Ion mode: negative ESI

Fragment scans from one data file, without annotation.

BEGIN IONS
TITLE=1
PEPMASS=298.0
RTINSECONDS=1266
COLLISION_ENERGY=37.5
69.0 4
78.0 100
92.1 3
164.0 1
219.0 1
298.0 48
END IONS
